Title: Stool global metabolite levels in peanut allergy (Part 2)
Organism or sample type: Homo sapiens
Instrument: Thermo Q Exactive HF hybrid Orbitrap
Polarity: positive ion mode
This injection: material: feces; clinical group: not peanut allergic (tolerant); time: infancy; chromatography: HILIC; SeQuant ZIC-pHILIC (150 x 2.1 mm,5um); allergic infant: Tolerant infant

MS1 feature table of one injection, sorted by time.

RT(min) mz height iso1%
12.00 227.1129 2.4e5 -
12.00 117.8059 2.3e5 -
12.00 100.0947 2.1e5 -
12.03 88.0400 8.7e5 -
12.03 142.0867 5.8e5 -
12.03 116.0346 2.8e5 -
12.03 301.1490 2.6e5 -
12.03 118.3683 2.1e5 -
12.03 301.1519 1.9e5 -
12.03 74.0244 1.9e5 -
12.03 234.0967 1.7e5 -
12.03 320.1440 1.6e5 -
12.03 107.8842 1.4e5 -
12.03 121.7890 1.3e5 -
12.06 180.0870 4.2e5 -
12.06 310.1116 3.1e5 -
12.06 310.1144 2.6e5 -
12.06 349.2108 1.6e5 -
12.06 223.0919 1.5e5 -
12.06 187.1802 1.3e5 -
12.08 219.0981 8.4e5 -
12.08 114.0918 8.0e5 -
12.08 188.0557 4.5e5 -
12.08 260.1228 3.8e5 -
12.08 158.0452 3.1e5 -
12.08 506.2114 1.9e5 -
12.08 79.0437 1.7e5 -
12.08 437.1911 1.5e5 -
12.08 354.2838 1.4e5 -
12.08 201.0874 1.3e5 -
12.10 139.0180 4.4e5 -
12.10 118.1116 2.4e5 -
12.10 139.0557 2.0e5 -
12.10 227.1147 1.8e5 -
12.10 234.0979 1.3e5 -
12.12 260.1252 3.8e5 -
12.12 288.0758 3.1e5 -
12.12 102.1283 2.1e5 -
12.12 213.0976 2.0e5 -
12.12 130.0868 1.6e5 -
12.12 212.1760 1.4e5 -
12.12 238.0913 1.4e5 -
12.12 231.0167 1.3e5 -
12.14 256.1361 3.6e5 -
12.14 72.0815 2.9e5 -
12.14 280.1376 2.4e5 -
12.14 229.3586 2.1e5 -
12.14 224.1122 2.1e5 -
12.14 252.1084 1.6e5 -
12.14 230.3120 1.6e5 -
12.14 230.0596 1.6e5 -
12.14 130.0863 1.6e5 -
12.17 134.0814 5.9e5 -
12.17 110.0575 5.4e5 -
12.17 511.1610 3.0e5 40
12.17 291.1170 2.4e5 -
12.17 252.1064 1.7e5 -
12.17 103.1235 1.5e5 -
12.17 170.0450 1.3e5 -
12.19 230.2508 7.0e5 12
12.19 176.1446 4.3e5 -
12.19 493.4025 2.5e5 -
12.19 172.0721 2.4e5 -
12.21 130.0503 5.1e5 -
12.21 230.1521 3.6e5 17
12.21 144.9825 2.8e5 -
12.21 175.1084 2.7e5 -
12.21 252.1090 2.7e5 -
12.21 280.1403 2.3e5 -
12.21 276.1651 2.2e5 -
12.21 70.0657 2.1e5 -
12.21 238.0927 2.0e5 -
12.21 163.1332 1.8e5 -
12.21 274.1520 1.7e5 -
12.21 114.0553 1.7e5 -
12.21 275.1727 1.6e5 -
12.21 146.9808 1.5e5 -
12.21 234.1890 1.3e5 -
12.21 212.1762 1.3e5 -
12.23 134.0815 7.1e5 -
12.23 233.1863 6.6e5 15
12.23 147.0769 6.6e5 -
12.23 178.0709 6.0e5 -
12.23 230.1510 3.4e5 35
12.23 146.0816 3.1e5 -
12.23 511.1664 2.7e5 -
12.23 506.2062 2.5e5 31
12.23 276.1679 2.4e5 -
12.23 142.0869 1.9e5 -
12.23 275.1698 1.8e5 -
12.23 115.0869 1.7e5 -
12.23 291.1200 1.6e5 -
12.25 146.1180 6.6e5 -
12.25 139.0183 4.1e5 -
12.25 224.1130 3.0e5 -
12.25 249.1067 2.7e5 -
12.25 149.0644 2.6e5 -
12.25 281.6500 2.5e5 40
12.25 249.1093 2.5e5 -
12.25 159.0399 1.8e5 -
